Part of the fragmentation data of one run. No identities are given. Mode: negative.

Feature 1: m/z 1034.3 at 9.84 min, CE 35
strong (>30%): 949.4 1009.9 816.4 872.2
medium (5-30%): 1014.5 974.5 855.4 518.3 612.2 1003.6

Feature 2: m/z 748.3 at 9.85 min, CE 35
strong (>30%): 658.4 586.4
medium (5-30%): 688.4 628.4 640.4 730.4
weak (<5%): 682.3 670.5 672.8 700.5

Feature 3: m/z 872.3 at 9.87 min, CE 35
strong (>30%): 781.4 826.3 790.5 751.5 782.3 709.5 854.4 768.9
medium (5-30%): 729.2 757.1

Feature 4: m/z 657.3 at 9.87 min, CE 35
strong (>30%): 567.3 495.3
medium (5-30%): 639.4 405.3 477.3 537.4 597.3 549.3 361.3 333.2

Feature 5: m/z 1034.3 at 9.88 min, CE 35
strong (>30%): 855.7 920.9 818.5 872.4 838.3 871.8 692.1 567.3 924.4 943.8

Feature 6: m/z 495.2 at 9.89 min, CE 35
strong (>30%): 405.3 333.2
medium (5-30%): 289.2 361.3 451.4 477.3 375.2 435.4
weak (<5%): 318.2 415.2

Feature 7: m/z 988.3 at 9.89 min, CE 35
strong (>30%): 826.3 905.4 969.8 825.6 664.5 808.4 646.6 807.5 663.4 884.3

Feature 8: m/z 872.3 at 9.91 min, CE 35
strong (>30%): 736.9 826.4 781.0 679.6 709.7 841.2 754.7 529.9 832.9
medium (5-30%): 495.2

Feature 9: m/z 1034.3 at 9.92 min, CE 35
strong (>30%): 990.2 1004.3 710.8 836.4 586.4 914.6 781.6 872.6 384.5 857.8

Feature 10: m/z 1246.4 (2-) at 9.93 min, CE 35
strong (>30%): 1125.4 1165.2 1083.7 1104.8 991.9 1188.1 996.4 1064.5 1171.9
medium (5-30%): 1356.7

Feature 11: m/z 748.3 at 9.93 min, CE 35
strong (>30%): 658.4
medium (5-30%): 586.3 730.5 688.2 628.5 640.4
weak (<5%): 682.7 470.7 702.4 700.6

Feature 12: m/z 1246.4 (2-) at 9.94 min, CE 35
strong (>30%): 1986.3
medium (5-30%): 1987.4 1186.0 1003.1 993.2
weak (<5%): 1196.0 1105.2 1084.5 1943.2 1083.9

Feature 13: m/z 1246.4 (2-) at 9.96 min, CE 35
strong (>30%): 1969.7 1114.7 1165.4 951.6 1987.2 1002.9 921.9 759.2 1103.8 1065.0

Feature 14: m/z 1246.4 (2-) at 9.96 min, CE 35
strong (>30%): 1165.7 1224.4 1188.4 1162.2 708.0 1707.6 993.9 1145.1 1142.8
medium (5-30%): 990.4

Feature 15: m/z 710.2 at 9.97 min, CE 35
strong (>30%): 664.2
medium (5-30%): 620.1
weak (<5%): 458.4 655.7 618.6 630.0 691.4 401.1 670.2 478.5

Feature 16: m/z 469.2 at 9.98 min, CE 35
strong (>30%): 289.1 253.2 271.1
medium (5-30%): 379.3 229.2 307.2 451.3 217.2 145.1 187.1

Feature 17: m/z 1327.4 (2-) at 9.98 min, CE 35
strong (>30%): 1948.3 1282.4
medium (5-30%): 1983.7 1084.0 1965.2 1276.4 1149.9 1105.3 1986.9 1291.5

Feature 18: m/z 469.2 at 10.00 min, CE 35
strong (>30%): 289.2 253.1 271.2 379.2
medium (5-30%): 307.2 217.2 229.2 145.0 235.0 451.3

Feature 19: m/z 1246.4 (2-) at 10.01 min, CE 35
strong (>30%): 1165.4 1173.4
medium (5-30%): 1003.3 1083.9 831.3 996.6 914.5 832.7 1077.2 1201.2

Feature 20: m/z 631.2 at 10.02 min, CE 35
strong (>30%): 469.2 451.3 289.2 541.2
medium (5-30%): 361.3 307.2 271.1 379.2 253.2 613.2

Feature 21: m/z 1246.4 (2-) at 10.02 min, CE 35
strong (>30%): 1981.7
medium (5-30%): 758.2 858.4 1023.4 1083.8 1105.6 1990.9
weak (<5%): 472.7 840.5 921.2

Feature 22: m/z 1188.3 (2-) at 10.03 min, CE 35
strong (>30%): 1026.2 1046.6 1169.7 1133.8 1986.4 1097.5
medium (5-30%): 1080.1 1047.5 1872.7 1999.7

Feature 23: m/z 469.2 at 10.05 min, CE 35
strong (>30%): 289.1 379.2 307.2 271.1 217.1
medium (5-30%): 253.2 145.1 229.2 451.2 187.1

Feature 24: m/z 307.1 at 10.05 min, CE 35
strong (>30%): 217.1 145.0
medium (5-30%): 187.1 289.1 247.2 100.9 271.1 259.1
weak (<5%): 229.1 160.9

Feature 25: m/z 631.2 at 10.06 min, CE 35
strong (>30%): 469.3 451.2 541.3 289.2
medium (5-30%): 307.2 379.3 361.2 271.2 217.1 613.3

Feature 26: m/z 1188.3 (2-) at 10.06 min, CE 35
strong (>30%): 1945.6
weak (<5%): 1170.0 1142.8

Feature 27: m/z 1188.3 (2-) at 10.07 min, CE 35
strong (>30%): 1887.5
weak (<5%): 1169.5 1170.4 641.7 1007.1 1142.2 484.5 1084.8 863.7 1563.1

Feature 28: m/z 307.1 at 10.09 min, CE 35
strong (>30%): 217.1 145.1
medium (5-30%): 187.1 247.1 289.2 271.2 101.0 259.2 161.0 229.1

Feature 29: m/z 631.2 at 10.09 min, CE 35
strong (>30%): 469.3 541.3 451.3 289.2 379.3 307.2
medium (5-30%): 586.3 271.1 511.4 361.2

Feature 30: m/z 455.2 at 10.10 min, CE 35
strong (>30%): 365.1 275.2 293.3
medium (5-30%): 257.2 203.2 292.3 131.1 215.1 239.2 221.1

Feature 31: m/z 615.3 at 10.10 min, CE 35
strong (>30%): 525.2 453.2 597.4 435.3
medium (5-30%): 571.5 570.4 365.2 363.3 555.3 569.2

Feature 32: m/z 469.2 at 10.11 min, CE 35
strong (>30%): 379.2 289.1 307.2 217.1 380.2
medium (5-30%): 145.1 290.2 271.1 308.2 253.2

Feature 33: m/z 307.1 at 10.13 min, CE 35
strong (>30%): 217.1
medium (5-30%): 145.0 187.1 289.1 247.2 259.1 101.0 271.2 229.2
weak (<5%): 160.9

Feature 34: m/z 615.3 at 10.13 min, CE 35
strong (>30%): 453.3 607.3 597.7 435.1 525.1 551.8 533.6
medium (5-30%): 596.9 579.8 468.3

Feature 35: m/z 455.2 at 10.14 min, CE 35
strong (>30%): 365.2 275.2 293.2
medium (5-30%): 203.0 257.2 131.0 364.6 215.1 292.2 407.2

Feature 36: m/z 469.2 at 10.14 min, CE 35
strong (>30%): 379.2 307.1 289.1
medium (5-30%): 380.2 217.0 145.1 308.2 271.3 253.2 451.3

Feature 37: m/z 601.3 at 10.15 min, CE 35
strong (>30%): 439.3 511.2 583.3 323.4 438.1 529.2 349.4 256.0 241.1
medium (5-30%): 293.3

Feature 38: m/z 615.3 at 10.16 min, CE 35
strong (>30%): 597.5 307.2 453.3 569.7 507.4
medium (5-30%): 596.0 470.5 483.4 525.3 217.3

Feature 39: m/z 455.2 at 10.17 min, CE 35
strong (>30%): 365.2 293.2 275.2
medium (5-30%): 203.1 257.1 131.0 335.1 437.2 407.2
weak (<5%): 395.3

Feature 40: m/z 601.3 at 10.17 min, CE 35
strong (>30%): 293.3 349.4 420.8 427.7 307.2
medium (5-30%): 421.4 253.1 259.1 511.1 347.3

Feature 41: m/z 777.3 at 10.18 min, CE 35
strong (>30%): 615.3 469.2 696.2 616.3 695.4 595.6
medium (5-30%): 761.2 753.2 506.1 715.5

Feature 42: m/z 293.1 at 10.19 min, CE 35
strong (>30%): 203.0 131.0
medium (5-30%): 275.2 245.1 233.1 173.1 100.9 161.1
weak (<5%): 185.1 257.1

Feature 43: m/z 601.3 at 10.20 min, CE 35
strong (>30%): 293.3 439.4 307.1 511.2 540.5 427.3 241.2 583.4
medium (5-30%): 419.3 272.2

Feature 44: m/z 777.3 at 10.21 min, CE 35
strong (>30%): 615.4 696.0 686.2 759.4 643.0 295.4 697.1 614.4 716.8
medium (5-30%): 687.4

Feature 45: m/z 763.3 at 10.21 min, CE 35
strong (>30%): 717.6 673.5 744.9 600.6 681.4 601.5 474.2 469.2
medium (5-30%): 636.8 620.8

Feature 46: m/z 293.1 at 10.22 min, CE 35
strong (>30%): 203.0 131.0
medium (5-30%): 275.2 245.2 173.0 233.1 100.9
weak (<5%): 257.2 161.0 215.1

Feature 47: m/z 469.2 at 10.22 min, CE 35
strong (>30%): 379.2 307.2 380.2 308.2
medium (5-30%): 289.2 217.1 290.2 145.1 349.3 218.2

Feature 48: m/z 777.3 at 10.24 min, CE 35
strong (>30%): 732.1 686.7 759.3 716.0 758.3 307.4 742.4 687.6 468.9 596.8

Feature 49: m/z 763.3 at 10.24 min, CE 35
strong (>30%): 718.2 682.2 745.5 673.4
medium (5-30%): 600.9 683.0 664.2 643.5 637.5 662.0

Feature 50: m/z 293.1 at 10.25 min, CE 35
strong (>30%): 203.1
medium (5-30%): 131.1 275.2 245.2 233.1 173.1 101.0 161.0
weak (<5%): 215.0 185.1

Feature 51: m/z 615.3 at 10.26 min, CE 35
strong (>30%): 598.4
medium (5-30%): 581.3 454.2 526.2 484.4
weak (<5%): 292.0 599.4 508.0 545.1 436.3

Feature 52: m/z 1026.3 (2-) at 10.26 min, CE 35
strong (>30%): 1997.7
weak (<5%): 1989.5 1931.8 863.6 996.0 944.3 1992.0 1943.4 845.5 864.4

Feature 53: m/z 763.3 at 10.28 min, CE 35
strong (>30%): 682.3 601.5 591.8 703.4 745.6 583.5 439.2 642.5 673.2 704.3

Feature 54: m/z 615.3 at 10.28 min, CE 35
strong (>30%): 598.3
medium (5-30%): 581.2 526.4 484.2 454.2 307.3 586.2
weak (<5%): 501.4 364.2 599.5

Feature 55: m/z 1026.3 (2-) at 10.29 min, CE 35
strong (>30%): 894.5 935.2 658.4 1982.2 1872.4 728.7 700.3
medium (5-30%): 1853.1 587.5 1008.6

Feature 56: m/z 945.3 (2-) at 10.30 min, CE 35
strong (>30%): 927.5 1638.3 723.4 651.0 691.0 903.5 863.9 747.5 620.2 751.4

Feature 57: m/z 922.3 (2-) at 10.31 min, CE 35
strong (>30%): 832.2 759.5 760.5 810.4 741.3 1506.5 841.2 839.7
medium (5-30%): 580.5 876.6

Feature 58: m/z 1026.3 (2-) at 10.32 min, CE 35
strong (>30%): 1982.3
weak (<5%): 1967.4

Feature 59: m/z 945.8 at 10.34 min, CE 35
strong (>30%): 547.2 637.2 717.4 783.3
medium (5-30%): 475.3 585.1 765.3 708.7 804.6 891.0

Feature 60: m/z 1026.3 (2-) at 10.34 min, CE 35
strong (>30%): 1994.4 1996.1 1938.4 1926.8 1977.2 1972.8 1961.2 1255.2 1889.3 1600.8

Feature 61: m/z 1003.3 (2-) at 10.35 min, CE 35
strong (>30%): 841.0 862.5 883.0 913.5 841.7
medium (5-30%): 1902.6 1984.1 1992.9 1865.7 822.5

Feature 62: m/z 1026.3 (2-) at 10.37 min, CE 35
strong (>30%): 1974.8 1874.7 1567.2 863.2 1917.4
medium (5-30%): 1814.4 1995.0 1953.8 665.5 1980.9

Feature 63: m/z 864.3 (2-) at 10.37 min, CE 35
strong (>30%): 701.3 773.4 702.4 743.5
medium (5-30%): 774.4 684.3 845.5 803.5 744.3 748.2

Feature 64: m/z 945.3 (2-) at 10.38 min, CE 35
strong (>30%): 783.5 1094.5 692.4 863.9 649.7 459.3 642.2 1475.7 804.3 598.3

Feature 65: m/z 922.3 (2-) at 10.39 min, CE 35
strong (>30%): 903.6 840.2 678.4 598.0 759.3
medium (5-30%): 680.0 741.4 831.3 877.4 760.3

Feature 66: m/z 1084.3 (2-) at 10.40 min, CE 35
strong (>30%): 1988.1 1030.4 1503.4 975.7 760.4 942.7 669.1 1356.5 921.4 1355.5

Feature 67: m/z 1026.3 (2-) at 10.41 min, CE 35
strong (>30%): 1968.1
medium (5-30%): 1987.4 804.2 945.3
weak (<5%): 1909.3 1223.2 906.5 1979.5 1287.4 1966.1

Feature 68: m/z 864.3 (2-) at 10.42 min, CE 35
strong (>30%): 773.4 774.4 846.5 701.5
medium (5-30%): 702.4 743.2 666.3 744.3 845.4 803.7

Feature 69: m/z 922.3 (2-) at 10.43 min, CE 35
strong (>30%): 780.8
medium (5-30%): 759.4 831.5 598.1 592.6 834.1 829.1 837.3 577.2 760.1

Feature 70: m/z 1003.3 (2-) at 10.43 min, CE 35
strong (>30%): 1999.2 862.3 861.6 841.5
medium (5-30%): 1906.6 912.7 985.2 1984.4 679.3 913.4

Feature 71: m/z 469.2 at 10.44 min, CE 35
strong (>30%): 379.3 307.1
medium (5-30%): 289.2 217.1 349.2 145.0 421.3 451.2 271.2
weak (<5%): 241.0

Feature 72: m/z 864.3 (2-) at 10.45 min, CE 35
strong (>30%): 773.4 701.4 702.4
medium (5-30%): 743.5 684.6 774.3 855.3 1638.2 1401.5 744.6

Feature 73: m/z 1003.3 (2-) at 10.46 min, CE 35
strong (>30%): 841.3 861.6 679.5 1075.6 545.3 985.1 922.0 913.2
medium (5-30%): 699.9 1562.6

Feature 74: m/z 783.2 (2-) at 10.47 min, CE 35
strong (>30%): 687.0 693.3 630.6 440.4 632.8 573.3 459.3 421.4
medium (5-30%): 474.7 618.1

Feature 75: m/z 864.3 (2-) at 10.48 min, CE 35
strong (>30%): 774.5
medium (5-30%): 702.4 779.8 708.3 606.9 612.3 783.5 690.0 655.2 701.8

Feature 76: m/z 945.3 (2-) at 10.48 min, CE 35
strong (>30%): 804.6 883.3 931.0 621.1 884.4
medium (5-30%): 783.4 664.2 861.7 713.2 501.0

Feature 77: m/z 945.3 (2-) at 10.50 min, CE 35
strong (>30%): 621.1 763.0 1662.5 745.2 883.1
medium (5-30%): 704.0 741.7 925.8 1801.5 289.0

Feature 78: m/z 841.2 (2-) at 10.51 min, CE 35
strong (>30%): 678.4 781.1 679.2 756.5 670.4 721.3
medium (5-30%): 811.1 1195.4 686.1 751.2

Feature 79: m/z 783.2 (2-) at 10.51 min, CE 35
strong (>30%): 650.8 993.5 698.2 737.0 591.1 710.9 603.3 699.0 628.8 720.2

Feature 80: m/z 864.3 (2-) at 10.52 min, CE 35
strong (>30%): 702.4 774.4 701.5 780.9 540.2 835.2 512.4
medium (5-30%): 642.4 846.7 636.1

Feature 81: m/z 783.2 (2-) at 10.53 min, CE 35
strong (>30%): 754.3 442.2 764.8 642.1 585.3 358.0 699.1
medium (5-30%): 711.6 514.3 620.6

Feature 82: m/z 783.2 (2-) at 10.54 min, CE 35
strong (>30%): 459.0 615.0 663.1 603.0 699.2 531.2 500.7 591.2 721.3 348.4

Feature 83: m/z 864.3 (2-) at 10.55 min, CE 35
strong (>30%): 702.2 444.9 819.5 609.7 774.5
medium (5-30%): 844.2 630.9 1465.7 1614.4 671.2

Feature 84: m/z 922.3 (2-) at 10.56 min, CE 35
strong (>30%): 754.1 838.2 752.5 668.5
medium (5-30%): 670.4 781.2 730.3 754.8 823.1 760.1

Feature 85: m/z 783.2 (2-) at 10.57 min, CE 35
strong (>30%): 719.1 600.8 563.1 698.6 510.5 622.2 739.1 359.3 403.2 673.0

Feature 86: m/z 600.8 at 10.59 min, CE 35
strong (>30%): 516.4 432.4 390.2 582.4 508.0 348.6
medium (5-30%): 213.2 264.8 552.5 456.1

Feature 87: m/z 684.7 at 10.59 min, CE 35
strong (>30%): 600.6 516.6
medium (5-30%): 432.6 532.6 348.7 599.9 448.6 516.0 364.6
weak (<5%): 264.9

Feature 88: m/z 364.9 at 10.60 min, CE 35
strong (>30%): 280.8
medium (5-30%): 196.9
weak (<5%): 113.0

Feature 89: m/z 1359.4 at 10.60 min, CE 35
strong (>30%): 873.5 708.4 1340.5

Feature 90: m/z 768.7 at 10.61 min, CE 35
strong (>30%): 684.3 600.6 516.5
medium (5-30%): 683.7 616.4 532.5 432.7 448.6 364.9 444.4

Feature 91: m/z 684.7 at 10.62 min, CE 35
strong (>30%): 600.4 516.7 432.6
medium (5-30%): 532.5 348.7 516.0 364.8 448.5 280.7
weak (<5%): 264.9

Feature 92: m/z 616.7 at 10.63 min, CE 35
strong (>30%): 532.0 532.9 448.1 364.5 448.8
medium (5-30%): 280.8 450.2

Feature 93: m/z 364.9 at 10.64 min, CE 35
strong (>30%): 280.8
medium (5-30%): 196.8
weak (<5%): 112.9 212.9 128.9

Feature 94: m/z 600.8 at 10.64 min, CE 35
strong (>30%): 516.6 432.6
medium (5-30%): 507.1 348.7 364.7 552.2 582.1 448.8
weak (<5%): 407.1 443.9

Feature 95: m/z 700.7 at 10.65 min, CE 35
strong (>30%): 532.4 616.6 448.6
medium (5-30%): 364.7 615.8 380.6 548.5 464.4
weak (<5%): 280.9 677.2

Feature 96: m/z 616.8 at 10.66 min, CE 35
strong (>30%): 532.6 364.8 449.1 414.2
medium (5-30%): 599.3 536.5 303.6 598.5 393.1 527.4

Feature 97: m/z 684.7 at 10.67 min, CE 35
strong (>30%): 600.4 516.6
medium (5-30%): 432.6 532.4 348.7 364.6 448.6
weak (<5%): 432.0 264.7 638.2

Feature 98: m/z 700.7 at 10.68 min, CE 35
strong (>30%): 532.5 616.4 448.7
medium (5-30%): 364.6 448.1
weak (<5%): 464.5 548.4 380.7 280.9 562.6

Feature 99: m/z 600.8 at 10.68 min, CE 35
strong (>30%): 516.4 432.6
medium (5-30%): 348.8 448.6 592.9 264.7 363.7 532.1
weak (<5%): 482.9 364.5

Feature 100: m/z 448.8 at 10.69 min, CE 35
strong (>30%): 364.8
medium (5-30%): 280.8 364.2
weak (<5%): 296.8 431.4 128.6

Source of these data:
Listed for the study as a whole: food metagenome, blank sample
Instrument: LTQ-FT (Thermo Fisher Scientific)
Run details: food: Honey; organism: food metagenome
Data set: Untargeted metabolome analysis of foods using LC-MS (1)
